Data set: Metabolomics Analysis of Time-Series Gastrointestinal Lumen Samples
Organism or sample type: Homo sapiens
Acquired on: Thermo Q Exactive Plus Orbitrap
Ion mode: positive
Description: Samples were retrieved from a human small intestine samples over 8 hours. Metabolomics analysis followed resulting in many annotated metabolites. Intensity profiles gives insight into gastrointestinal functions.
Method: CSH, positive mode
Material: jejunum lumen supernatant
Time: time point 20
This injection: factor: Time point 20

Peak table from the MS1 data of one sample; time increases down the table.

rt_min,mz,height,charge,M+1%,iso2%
3.77,436.3087,1.3e5,-,-,-
3.77,391.2561,1.3e5,-,-,-
3.77,334.2365,1.2e5,-,-,-
3.77,751.6065,1.2e5,-,-,-
3.77,310.2391,9.4e4,-,-,-
3.77,376.2992,3.3e5,1,35,-
3.77,180.1602,1.3e5,-,-,-
3.77,423.3317,1.1e5,-,-,-
3.78,214.0679,1.3e5,-,-,-
3.79,750.6037,2.3e5,-,-,-
3.79,138.1283,1.5e5,-,-,-
3.79,158.0352,1.2e5,-,-,-
3.79,342.8701,9.0e4,-,-,-
3.80,803.5470,5.1e5,-,-,-
3.80,442.4273,3.3e5,1,34,-
3.80,319.3373,1.1e5,-,-,-
3.80,138.0919,1.1e5,-,-,-
3.80,419.3510,3.7e5,1,26,-
3.80,160.0150,9.0e4,-,-,-
3.82,214.1442,3.9e5,-,-,-
3.82,214.1166,1.2e5,-,-,-
3.82,451.3417,1.2e5,-,-,-
3.82,432.2402,1.1e5,-,-,-
3.83,804.5503,3.1e5,1,25,-
3.84,992.7438,2.1e5,1,60,-
3.84,740.5251,1.1e5,-,-,-
3.86,198.1966,1.5e5,-,-,-
3.86,196.1807,1.8e5,-,-,-
3.88,589.4518,1.6e5,-,-,-
3.88,502.3465,1.6e5,-,-,-
3.88,997.6988,1.3e5,1,68,-
3.88,598.8506,1.2e5,-,-,-
3.88,547.4044,1.2e5,-,-,-
3.88,603.4675,1.0e5,-,-,-
3.89,1011.6192,9.0e4,-,-,-
3.90,142.0044,3.6e5,-,-,-
3.91,214.0308,5.4e5,-,-,-
3.91,506.4225,4.1e5,1,38,-
3.91,831.5775,1.5e5,1,51,-
3.91,158.0352,1.3e5,-,-,-
3.91,214.1164,1.2e5,-,-,-
3.91,626.3508,9.7e4,-,-,-
3.92,422.3985,1.9e5,-,-,-
3.92,400.4165,1.7e5,-,-,-
3.92,214.0644,1.6e5,-,-,-
3.92,196.1622,1.4e5,-,-,-
3.92,484.0405,1.0e5,-,-,-
3.92,520.4383,3.2e5,1,40,-
3.92,178.1345,1.1e5,-,-,-
3.92,456.8581,1.1e5,-,-,-
3.93,457.2734,1.8e5,-,-,-
3.93,214.1130,1.7e5,-,-,-
3.93,197.1682,1.2e5,-,-,-
3.93,128.9540,1.1e5,-,-,-
3.94,180.1025,1.2e5,-,-,-
3.94,420.4062,8.8e4,-,-,-
3.96,214.0607,1.2e5,-,-,-
3.96,158.0199,9.3e4,-,-,-
3.97,661.4679,1.6e5,-,-,-
3.97,198.1966,1.2e5,-,-,-
3.97,656.5120,9.0e4,-,-,-
3.99,214.0365,3.1e5,-,-,-
3.99,356.9108,2.9e5,-,-,-
3.99,524.8456,1.1e5,-,-,-
3.99,196.2222,9.6e4,-,-,-
4.00,214.1439,3.7e5,-,-,-
4.00,937.5837,9.0e4,-,-,-
4.01,159.0271,8.8e4,-,-,-
4.02,962.6755,2.7e5,1,78,-
4.03,142.0043,3.3e5,-,-,-
4.03,284.9113,1.2e5,-,-,-
4.03,433.3664,9.2e4,-,-,-
4.04,466.8870,1.7e5,-,-,-
4.04,159.0271,1.1e5,-,-,-
4.05,218.1522,9.1e4,-,-,-
4.06,214.0640,1.2e5,-,-,-
4.06,391.3170,9.9e4,-,-,-
4.06,729.5802,1.0e5,-,-,-
4.06,200.9530,9.5e4,-,-,-
4.07,414.8699,1.5e5,-,-,-
4.09,475.4644,4.0e5,1,41,-
4.09,433.4171,3.3e5,1,35,-
4.09,599.4311,3.0e5,1,36,-
4.09,198.1967,1.3e5,-,-,-
4.09,432.2403,9.0e4,-,-,-
4.09,489.4799,3.2e5,1,37,-
4.09,214.1441,2.4e5,-,-,-
4.09,214.9579,1.5e5,-,-,-
4.09,213.2284,1.5e5,-,-,-
4.09,196.1213,1.0e5,-,-,-
4.10,367.3780,9.8e4,-,-,-
4.11,141.1392,1.2e5,-,-,-
4.12,214.1095,2.4e5,-,-,-
4.12,258.1508,1.4e5,-,-,-
4.12,159.0272,1.0e5,-,-,-
4.13,424.8983,2.1e5,-,-,-
4.13,196.1807,1.5e5,-,-,-
4.13,142.1597,9.8e4,-,-,-
4.15,232.1151,9.5e4,-,-,-
4.15,142.0044,3.2e5,-,-,-
4.15,517.3464,2.6e5,1,28,-
4.15,214.1164,1.2e5,-,-,-
4.16,604.4515,2.7e5,1,32,-
4.16,618.4674,2.5e5,1,64,-
4.16,562.4050,2.4e5,-,-,-
4.16,211.1945,1.2e5,-,-,-
4.17,716.5257,1.3e5,-,-,-
4.17,124.0874,1.1e5,-,-,-
4.17,530.8624,1.1e5,-,-,-
4.18,398.8991,1.4e5,-,-,-
4.18,410.8578,1.2e5,-,-,-
4.20,414.4322,2.5e5,1,33,-
4.20,196.1807,1.8e5,-,-,-
4.20,598.8504,1.4e5,-,-,-
4.20,198.1965,1.4e5,-,-,-
4.20,158.0352,9.8e4,-,-,-
4.21,346.8822,1.6e5,-,-,-
4.21,456.8580,1.0e5,-,-,-
4.21,196.2219,1.0e5,-,-,-
4.21,436.4140,4.5e5,1,29,-
4.21,420.8867,2.8e5,-,-,-
4.21,220.9352,2.7e5,-,-,-
4.21,534.8747,1.5e5,-,-,-
4.21,210.0593,1.2e5,-,-,-
4.22,216.9236,5.0e5,-,-,-
4.22,352.8991,2.8e5,-,-,-
4.22,217.1057,1.5e5,-,-,-
4.22,173.0792,1.3e5,-,-,-
4.22,159.0272,1.2e5,-,-,-
4.22,214.0574,9.7e4,-,-,-
4.22,243.9426,9.5e4,-,-,-
4.23,198.1787,2.0e5,-,-,-
4.23,297.2915,1.4e5,-,-,-
4.23,196.2196,1.1e5,-,-,-
4.24,422.8838,1.1e5,-,-,-
4.25,214.0647,1.3e5,-,-,-
4.25,214.1434,2.6e5,-,-,-
4.25,214.1096,2.3e5,-,-,-
4.25,198.1345,9.7e4,-,-,-
4.25,196.1190,8.9e4,-,-,-
4.26,252.0468,1.8e5,-,-,-
4.26,214.1233,8.9e4,-,-,-
4.27,214.0679,2.1e5,-,-,-
4.27,488.8743,1.8e5,-,-,-
4.27,608.8791,1.6e5,-,-,-
4.27,602.8625,9.0e4,-,-,-
4.27,278.8944,1.9e5,-,-,-
4.27,142.0009,8.8e4,-,-,-
4.28,318.2418,2.2e5,-,-,-
4.28,239.2257,1.3e5,-,-,-
4.28,354.8961,1.1e5,-,-,-
4.29,472.9040,2.4e5,-,-,-
4.29,225.2101,2.0e5,-,-,-
4.31,692.4566,9.4e4,-,-,-
4.31,198.1966,1.3e5,-,-,-
4.31,871.6571,9.5e4,-,-,-
4.31,172.1339,9.4e4,-,-,-
4.32,422.3282,1.4e5,-,-,-
4.32,359.3284,1.3e5,-,-,-
4.32,141.1392,1.2e5,-,-,-
4.33,683.3357,1.6e5,-,-,-
4.34,530.4799,5.8e5,1,34,-
4.34,366.3746,4.9e5,1,35,-
4.34,142.0043,3.3e5,-,-,-
4.34,751.3241,2.4e5,1,44,-
4.34,516.4644,1.7e5,-,-,-
4.34,741.2946,1.4e5,-,-,-
4.34,180.1026,1.3e5,-,-,-
4.34,488.4333,1.2e5,-,-,-
4.34,260.1521,1.1e5,-,-,-
4.34,383.3647,1.1e5,-,-,-
4.34,961.7555,1.0e5,-,-,-
4.34,537.3318,4.6e5,1,34,29
4.34,615.3482,4.5e5,1,41,-
4.34,350.2556,2.6e5,-,-,-
4.34,609.3318,2.0e5,-,-,-
4.34,494.4133,2.0e5,-,-,-
4.34,677.3183,2.0e5,-,-,-
4.34,605.3192,1.9e5,-,-,-
4.34,710.4941,1.6e5,1,37,-
4.34,541.3434,1.5e5,-,-,-
4.34,450.3605,1.5e5,-,-,-
4.34,752.5405,1.4e5,-,-,-
4.34,673.3063,1.2e5,-,-,-
4.34,218.0853,1.2e5,-,-,-
4.34,304.1785,1.2e5,-,-,-
4.34,308.2083,1.1e5,-,-,-
4.34,120.0918,1.0e5,-,-,-
4.36,534.4539,2.4e5,-,-,-
4.36,472.4746,1.4e5,-,-,-
4.37,548.4695,1.8e5,-,-,-
4.37,449.3981,1.2e5,-,-,-
4.38,310.2390,9.0e4,-,-,-
4.38,214.0621,1.3e5,-,-,-
4.38,469.3669,9.6e4,-,-,-
4.39,472.4382,4.7e5,1,37,-
4.39,449.3619,3.5e5,-,-,-
4.39,705.5799,1.2e5,-,-,-
4.39,514.4854,1.1e5,-,-,-
4.40,427.3800,2.9e5,1,37,-
